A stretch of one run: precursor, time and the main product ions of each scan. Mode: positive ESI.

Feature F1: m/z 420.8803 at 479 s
197.117 16
197.151 16
216.928 22
216.955 17
218.920 49
225.050 33
226.925 17
226.951 100
226.982 17
230.929 17
239.124 16
239.149 28
239.174 17
242.161 16
255.194 23
281.036 19
286.933 20
290.920 16
298.060 17
301.931 20
301.957 17
323.965 33
327.018 38
328.844 16
330.247 18
336.938 19
355.008 40
402.263 19

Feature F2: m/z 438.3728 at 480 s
195.016 6
195.187 6
196.076 5
197.935 5
208.887 5
226.952 28
226.975 5
227.241 5
232.910 29
235.007 6
239.149 100
240.154 19
244.947 6
254.897 8
258.931 6
284.984 6
286.949 6
300.886 5
301.896 6
305.915 11
308.910 6
326.948 6
352.857 6
363.915 6
367.833 6
371.158 8
380.966 7
410.953 6

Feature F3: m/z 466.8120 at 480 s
200.955 32
200.974 19
203.067 20
204.908 18
216.924 34
218.939 25
226.956 47
245.117 96
245.133 49
262.928 78
262.940 27
282.200 20
283.176 100
283.210 20
288.920 29
292.923 19
300.945 19
301.811 20
314.912 20
318.861 20
330.911 42
346.850 22
347.860 20
390.881 20
400.957 22
414.377 22
415.069 19
439.386 19

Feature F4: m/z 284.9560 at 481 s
198.890 23
207.132 49
209.986 70
216.941 53
216.998 53
219.098 53
222.996 56
225.058 37
235.211 79
237.074 60
238.136 47
243.918 56
244.016 58
244.731 30
244.901 58
245.121 100
245.141 53
249.184 77
251.182 44
255.977 72
267.202 53
271.278 72
274.066 16
283.222 47

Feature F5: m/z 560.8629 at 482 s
198.100 7
200.958 8
209.118 10
220.930 17
220.945 8
226.950 48
226.982 7
237.145 6
250.173 6
272.935 6
288.923 100
294.941 11
301.014 7
304.076 6
310.967 7
317.905 6
327.014 13
328.919 8
356.010 6
356.919 10
356.995 10
360.872 7
372.933 6
376.933 8
379.960 8
387.987 10
423.004 10
424.905 7

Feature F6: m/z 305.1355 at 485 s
201.126 16
204.262 5
206.793 5
208.147 13
213.047 7
218.962 11
221.064 12
224.905 12
235.173 12
235.208 7
238.913 14
239.053 10
245.119 100
245.158 10
245.743 5
246.114 24
246.877 10
246.980 14
249.000 12
249.017 10
250.774 5
265.009 5
268.961 10
269.179 7
272.161 17
303.286 11

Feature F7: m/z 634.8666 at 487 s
226.952 100
226.969 17
226.994 13
227.955 19
232.856 8
242.929 7
244.954 9
270.979 9
281.018 6
284.985 8
292.981 6
294.942 16
311.155 6
334.943 6
362.927 39
370.903 8
414.262 10
430.918 37
430.943 11
431.840 6
495.825 7
505.777 8
524.866 8
524.882 7
555.918 6
569.394 9
576.850 8
582.076 7

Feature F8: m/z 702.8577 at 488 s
198.947 9
226.951 100
270.709 6
288.922 7
294.888 7
302.920 8
306.014 6
320.926 7
331.923 7
362.911 14
362.930 39
363.932 7
364.933 6
372.143 6
373.950 6
398.035 6
430.910 25
431.920 6
450.750 6
486.923 7
498.904 6
503.310 8
506.882 7
506.905 9
540.905 7
554.852 8
566.888 14
569.372 7

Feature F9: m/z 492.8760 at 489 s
203.137 6
216.928 9
225.056 9
226.892 7
226.953 31
236.930 8
242.974 8
251.189 7
256.974 7
260.992 7
265.041 6
283.174 12
288.924 100
290.859 6
297.001 7
332.947 7
343.883 8
356.917 11
356.922 8
357.843 10
361.030 7
372.844 8
412.043 8
419.349 7
425.845 8
440.927 7
445.859 7
478.889 7

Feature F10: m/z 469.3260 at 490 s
196.986 15
200.954 28
200.992 10
226.893 14
226.953 43
227.139 10
227.897 10
245.118 77
253.970 11
276.950 11
283.176 100
284.180 16
288.913 33
294.924 11
313.954 10
320.894 14
330.940 10
331.846 9
332.907 14
353.916 15
355.828 9
372.897 9
381.929 28
436.883 13
451.176 11
451.352 10
452.368 16
469.332 75

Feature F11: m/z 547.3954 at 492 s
198.959 5
204.911 4
211.023 8
214.933 5
220.937 8
222.074 5
225.055 11
226.952 14
272.945 5
288.924 5
288.940 6
305.139 100
305.161 13
306.145 26
307.149 9
318.791 5
323.146 31
324.156 5
336.802 6
343.865 6
346.927 6
356.918 5
362.887 6
366.935 9
368.936 5
462.879 5
485.841 5
501.015 5

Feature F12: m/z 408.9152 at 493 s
195.125 100
199.136 7
203.080 9
205.957 8
216.928 18
216.931 13
218.864 8
220.930 7
226.059 8
226.952 8
231.076 7
242.192 10
256.969 7
266.924 8
270.958 8
272.943 30
275.952 8
284.997 8
299.176 8
299.947 9
302.998 9
307.945 14
320.961 9
342.236 9
348.937 7
361.912 10
380.016 9
386.857 7

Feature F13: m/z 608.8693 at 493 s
198.972 13
200.955 40
204.971 9
225.051 13
226.953 100
226.977 12
234.988 9
288.923 15
305.048 10
312.134 8
332.992 14
334.064 8
336.925 64
336.967 11
343.849 9
347.914 9
355.066 17
367.076 10
404.914 28
404.935 11
410.255 8
431.785 8
464.032 9
469.768 8
472.891 14
472.896 18
472.912 18
536.992 9

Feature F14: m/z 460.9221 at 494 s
198.958 100
199.960 20
200.956 18
206.962 12
222.971 12
226.955 80
256.954 16
266.959 12
286.923 16
287.034 12
288.915 23
288.919 31
311.944 12
323.935 12
333.999 12
334.960 12
344.201 12
346.132 12
359.215 13
363.309 34
379.140 18
400.090 12
415.958 23
419.077 12
420.008 15
443.886 12
443.906 12
453.028 12

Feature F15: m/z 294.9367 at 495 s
203.074 10
203.144 8
218.116 10
221.083 6
221.162 9
222.117 7
225.056 9
226.950 100
227.030 11
228.956 9
233.210 7
235.143 5
237.140 9
239.117 15
249.228 8
250.043 9
257.146 10
263.951 5
264.272 8
269.936 7
277.208 7
279.235 16
293.104 6

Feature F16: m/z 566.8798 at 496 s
194.939 5
198.955 5
200.949 7
225.042 8
225.054 11
225.070 6
226.950 100
226.976 6
244.903 8
253.947 5
267.925 7
288.923 10
293.032 7
294.938 14
294.955 11
295.060 7
361.021 14
362.928 61
364.318 5
366.918 5
371.226 10
386.923 8
388.921 8
430.911 17
430.919 19
430.924 13
453.945 7
490.903 5

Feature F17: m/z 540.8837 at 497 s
198.959 15
200.951 61
200.969 10
216.915 17
225.035 13
225.056 14
226.955 51
227.003 10
242.925 14
260.881 8
270.979 16
294.933 13
296.879 9
306.887 12
327.200 56
328.203 14
336.800 18
336.928 100
336.962 10
391.915 11
402.890 10
402.907 11
403.054 11
404.910 43
429.004 11
469.796 9
494.845 8
539.241 14

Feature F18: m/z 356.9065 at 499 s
200.957 9
207.123 10
213.127 9
217.038 10
220.935 100
220.971 10
222.941 9
233.999 11
238.951 9
247.158 11
249.218 10
253.207 9
255.127 9
255.154 9
259.015 9
265.922 11
271.313 10
279.263 9
287.195 10
288.924 39
288.959 11
292.962 8
323.189 10
326.148 9
327.028 9
329.922 9
331.924 10
338.352 42

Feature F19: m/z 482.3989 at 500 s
194.933 9
195.179 9
199.160 10
206.978 9
220.953 10
221.130 9
226.939 15
226.952 37
226.968 11
246.041 9
250.938 15
255.015 10
265.161 9
267.131 10
268.875 10
276.884 9
283.174 100
284.177 12
297.822 9
306.893 11
314.985 9
319.903 11
324.991 9
330.078 9
339.940 9
387.983 11
395.964 9
415.306 10

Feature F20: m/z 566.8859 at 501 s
225.055 16
226.952 100
226.982 10
245.116 5
267.094 4
278.934 4
294.941 24
361.025 6
362.021 5
362.886 6
362.923 25
362.953 8
371.220 5
371.230 6
371.879 5
430.917 9
453.873 4

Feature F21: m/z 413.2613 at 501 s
194.942 38
220.935 70
223.166 35
225.049 72
226.953 43
232.064 35
232.899 40
232.911 40
233.905 38
237.885 37
250.115 39
260.955 35
274.949 39
276.935 38
277.917 100
278.913 46
285.980 38
288.920 35
300.883 35
301.160 35
324.919 53
329.249 40
340.759 38
345.064 70
346.913 37
387.985 53
397.278 40
398.725 49

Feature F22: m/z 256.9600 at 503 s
195.123 76
197.057 56
197.126 59
202.806 26
203.085 41
203.126 82
204.068 59
213.005 53
214.056 47
219.197 100
224.122 88
229.123 44
237.222 65
239.152 71
239.171 59
240.079 65
240.098 76
240.198 94
255.147 47
255.277 62

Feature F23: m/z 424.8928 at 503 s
203.074 17
204.075 8
218.924 5
220.937 35
226.954 11
239.148 28
239.160 12
245.120 100
246.121 16
246.940 4
288.918 34
288.937 6
324.335 4
330.979 4

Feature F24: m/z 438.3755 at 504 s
220.940 10
232.906 16
239.148 100
239.173 18
240.155 6
245.007 8
256.996 6
300.898 8
300.918 6
301.210 6
303.948 6
304.898 6
307.140 8
310.886 6
310.932 10
313.940 7
320.166 6
322.882 6
322.911 6
325.002 6
341.896 6
380.847 7
380.894 6
395.011 9
403.942 6
421.305 6
423.768 6
435.767 6

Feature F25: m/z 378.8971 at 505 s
195.125 100
203.091 24
204.858 27
204.871 19
208.886 29
212.888 19
214.991 21
233.856 23
241.029 26
243.946 23
244.921 32
250.085 56
256.996 18
276.932 26
276.996 26
278.926 21
283.200 31
293.943 21
296.936 36
298.975 18
310.971 34
314.073 28
319.047 20
321.940 19
333.052 29
337.036 24
337.964 29
337.980 51

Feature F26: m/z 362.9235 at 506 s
194.967 9
196.003 8
203.050 7
218.871 8
225.054 33
226.055 12
226.953 100
229.149 6
230.904 6
236.878 13
239.906 10
245.119 6
249.910 15
258.065 7
280.008 7
282.918 7
294.965 8
295.038 10
295.228 7
296.089 8
304.880 8
312.142 8
316.866 7
325.107 7
327.250 7
329.285 8
336.893 6
343.948 8

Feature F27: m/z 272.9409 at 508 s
196.100 24
200.905 17
201.046 15
204.068 25
211.161 18
212.911 23
215.101 13
216.959 15
221.119 25
224.148 11
225.053 100
225.221 29
226.055 45
227.063 26
227.091 35
231.036 25
254.070 9
254.116 16
254.214 25
255.179 23
257.136 26
257.262 31
271.266 15

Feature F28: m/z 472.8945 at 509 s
198.957 14
200.952 100
200.969 13
226.952 11
228.961 8
261.963 9
262.225 9
268.976 18
270.980 13
272.940 9
283.062 8
291.983 10
293.109 9
294.915 11
327.845 8
334.912 8
336.928 33
336.997 8
357.875 9
361.167 9
376.248 9
388.988 17
413.268 14
420.033 8
438.728 9
470.402 8
471.334 12
471.382 8

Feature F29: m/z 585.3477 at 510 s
198.949 11
198.959 11
220.960 10
226.951 100
242.927 8
258.958 6
262.931 8
281.900 12
284.912 8
325.025 7
327.862 6
334.910 8
361.029 8
362.927 10
371.230 12
378.895 11
380.948 7
382.916 11
383.186 7
383.929 7
384.935 7
392.878 7
403.860 6
437.190 7
451.844 8
456.946 8
474.897 8
541.958 7

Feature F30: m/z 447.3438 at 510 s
213.141 16
222.930 16
226.955 100
226.973 21
226.989 17
228.898 14
229.158 17
235.051 15
254.976 15
259.920 16
277.192 15
278.928 18
310.826 15
312.856 21
312.962 15
312.981 14
313.030 15
313.919 14
315.235 14
318.934 16
319.993 17
324.944 17
333.024 15
361.080 15
368.979 16
390.829 16
429.228 15
445.278 15

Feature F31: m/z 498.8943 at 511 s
203.070 4
225.051 17
225.069 8
226.057 9
226.952 100
226.999 6
283.170 15
284.177 9
290.967 4
293.037 5
294.943 12
322.960 5
338.940 7
360.949 4
361.033 6
362.025 7
362.932 8
362.947 6
362.964 5
387.987 6
412.852 5
427.846 4
430.844 5
440.066 6
451.059 4
467.797 6
487.844 5
490.924 4

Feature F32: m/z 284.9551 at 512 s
197.130 38
199.041 53
201.821 22
207.213 27
209.944 71
211.221 40
213.134 42
216.917 55
220.973 29
241.093 62
241.157 44
242.264 58
245.117 44
245.981 100
252.039 42
252.190 36
282.130 49
283.220 76

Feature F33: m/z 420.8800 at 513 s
195.123 16
195.136 18
210.083 17
216.923 100
217.156 14
218.910 16
220.921 17
225.048 30
226.954 66
228.959 17
239.148 18
245.194 15
253.899 15
269.142 15
282.902 17
283.974 14
284.960 28
286.003 20
286.905 17
288.949 19
327.025 14
344.866 17
355.026 15
356.284 18
387.173 16
407.243 15
419.095 15
419.268 15

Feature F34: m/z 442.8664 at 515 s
198.959 15
217.104 15
220.943 42
226.950 100
236.975 17
241.212 15
250.995 14
256.935 18
262.927 14
270.976 16
276.912 14
290.119 16
291.058 15
292.957 14
304.028 15
304.890 29
304.976 14
307.014 17
308.923 41
330.926 14
338.964 14
345.970 23
353.320 16
361.985 16
389.907 15
395.017 14
441.249 15
441.297 26

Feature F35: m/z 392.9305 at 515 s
194.931 13
195.112 41
195.125 100
195.140 37
195.145 36
198.948 56
198.956 62
198.976 12
200.950 12
226.951 22
236.921 13
245.088 15
247.007 15
255.054 13
257.252 16
268.891 13
268.931 12
272.146 12
281.938 12
291.057 16
305.924 23
320.920 16
322.966 14
336.921 13
348.929 14
384.749 14
391.171 13
391.350 15

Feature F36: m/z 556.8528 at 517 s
198.958 14
200.958 10
216.923 41
225.049 15
226.948 100
245.120 11
254.979 21
267.931 12
272.942 17
284.991 14
288.925 45
294.933 10
306.896 12
322.968 17
328.218 18
336.918 10
336.955 12
352.897 37
354.977 15
360.879 12
371.231 58
400.950 11
420.884 16
422.998 15
442.914 11
444.972 14
539.423 9
541.390 11

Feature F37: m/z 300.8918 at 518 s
195.175 8
201.124 5
203.080 17
204.928 17
207.178 12
209.062 11
216.939 13
218.018 16
218.987 25
229.084 12
231.129 12
232.906 10
237.222 11
239.108 10
240.236 16
241.007 9
245.116 100
245.155 10
246.113 7
247.096 11
258.946 14
265.261 22
267.099 9
267.126 15
283.206 12
283.273 8
286.143 12
286.918 6

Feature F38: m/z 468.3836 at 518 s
194.934 22
195.126 16
200.950 10
216.923 10
217.110 11
220.939 19
224.918 9
226.951 14
239.167 10
245.119 86
246.120 13
262.924 28
263.931 11
264.904 12
283.178 100
284.182 27
291.981 10
304.920 11
305.203 10
315.227 11
330.912 12
330.928 11
330.963 12
350.927 10
355.848 10
371.878 13
398.888 18
419.083 11

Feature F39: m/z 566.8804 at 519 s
198.962 5
216.925 6
220.935 5
225.049 12
225.067 8
226.954 100
226.976 11
282.278 6
294.879 5
294.936 13
294.945 15
332.918 6
361.030 13
362.869 6
362.928 53
362.972 5
362.984 7
363.910 6
363.924 6
364.937 6
366.949 5
372.899 5
373.935 5
430.911 34
430.937 6
446.891 5
451.866 6
498.919 8

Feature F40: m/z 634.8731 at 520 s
198.957 18
220.946 12
225.053 21
226.950 100
232.912 10
239.150 8
267.921 11
268.913 12
288.928 11
294.938 16
313.902 8
323.960 18
330.839 19
337.776 12
362.927 99
376.991 8
380.993 9
406.825 10
428.994 10
430.831 12
430.914 83
430.946 11
430.961 10
434.921 11
498.903 15
509.926 9
549.919 9
569.356 11

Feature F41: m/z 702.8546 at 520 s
213.145 10
226.950 100
226.979 7
228.961 15
245.119 10
285.181 7
300.891 10
362.863 7
362.936 8
376.916 9
384.860 7
404.995 7
428.843 9
430.918 51
447.915 8
456.900 8
465.899 7
494.923 8
502.911 10
525.936 8
526.855 9
566.885 12
567.894 9
570.873 11
570.892 9
624.825 7
634.878 17
699.576 8

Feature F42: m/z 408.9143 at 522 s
195.117 74
195.132 34
196.125 22
198.952 44
199.000 22
200.974 26
204.965 21
225.052 100
226.951 89
226.984 31
244.916 22
245.949 24
248.901 25
250.183 23
272.942 78
283.913 42
305.920 23
311.039 23
312.039 22
322.949 25
322.963 28
323.872 22
339.897 25
343.259 24
369.862 26
387.869 22
393.221 26
406.333 22

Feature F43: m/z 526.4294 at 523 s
200.953 10
209.049 12
211.059 10
221.135 17
225.056 15
226.950 74
246.158 11
247.033 19
254.002 15
256.960 19
262.925 15
265.040 22
267.100 11
288.914 12
288.993 11
300.978 11
327.184 21
327.201 100
327.226 21
336.922 16
343.883 10
362.920 13
391.038 11
458.884 13
486.892 10
496.857 11
523.603 12
526.427 14

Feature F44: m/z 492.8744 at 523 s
198.968 6
204.989 6
219.003 6
219.204 6
226.950 10
226.962 16
279.862 6
288.921 100
290.930 14
302.897 6
353.047 6
356.898 13
357.045 6
358.194 8
360.885 8
368.938 6
395.005 6
407.268 7
419.351 7
420.173 6
422.864 8
427.074 6
430.864 7
432.100 7
452.872 6
467.019 8
470.063 6
473.281 6

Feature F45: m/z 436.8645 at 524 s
198.974 18
211.023 26
226.951 41
232.904 56
239.150 100
240.141 11
243.944 11
250.959 9
254.899 38
256.148 10
267.858 10
275.899 9
278.949 13
288.916 16
289.915 10
300.886 39
304.960 13
305.139 16
306.143 14
308.851 12
316.961 10
322.888 17
324.830 16
368.958 10
369.873 11
385.945 10
401.367 11
435.218 13

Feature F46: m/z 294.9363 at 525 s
198.959 17
203.070 32
209.924 22
221.101 12
222.124 26
224.122 16
225.053 34
226.876 5
226.950 100
229.754 5
235.133 20
236.068 18
236.878 10
245.062 20
245.227 19
252.932 19
259.782 13
259.965 19
263.991 12
264.994 9
277.152 7
277.259 24
292.219 25
293.127 17

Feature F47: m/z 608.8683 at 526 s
200.951 50
200.965 10
206.903 10
225.054 29
226.952 100
227.952 13
237.930 8
262.924 12
267.102 16
286.923 10
288.925 23
294.941 11
309.281 13
312.942 11
327.016 17
336.930 52
340.933 11
348.007 11
358.900 11
362.917 25
362.962 11
368.891 8
388.987 12
404.917 29
441.988 8
467.266 8
538.016 11
568.900 9

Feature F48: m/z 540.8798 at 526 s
198.962 12
200.949 40
225.051 13
226.953 44
226.972 15
226.984 14
226.992 14
266.923 14
267.105 12
267.924 13
270.977 14
276.938 18
307.018 12
307.033 12
327.200 26
327.212 44
328.203 30
328.913 14
336.925 100
358.919 12
361.016 14
361.032 18
404.902 14
404.916 17
414.874 13
420.884 12
462.885 13
472.899 12

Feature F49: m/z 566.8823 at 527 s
198.955 11
200.955 5
225.069 5
225.081 6
226.055 8
226.953 100
227.952 5
242.924 7
266.074 5
294.943 23
304.897 5
361.019 6
361.061 4
362.024 7
362.861 5
362.925 46
362.962 7
368.944 5
371.222 6
387.990 6
430.025 5
430.895 4
430.901 6
430.928 18
430.947 7
433.894 5
436.033 5
500.181 4

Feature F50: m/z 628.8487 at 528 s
198.958 37
198.977 27
200.956 27
216.935 17
220.940 53
225.055 18
226.953 100
232.899 28
238.946 19
261.160 17
283.271 46
285.936 19
288.919 62
294.877 23
294.904 17
298.977 19
305.922 26
306.898 33
306.939 24
316.958 17
356.918 18
362.909 27
362.930 24
424.897 70
427.891 19
452.970 18
492.892 30
591.781 19

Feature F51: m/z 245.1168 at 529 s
198.184 39
200.016 7
204.144 28
219.175 13
226.177 100
229.109 22
230.974 9
231.041 17
231.113 17
233.028 15
243.120 25
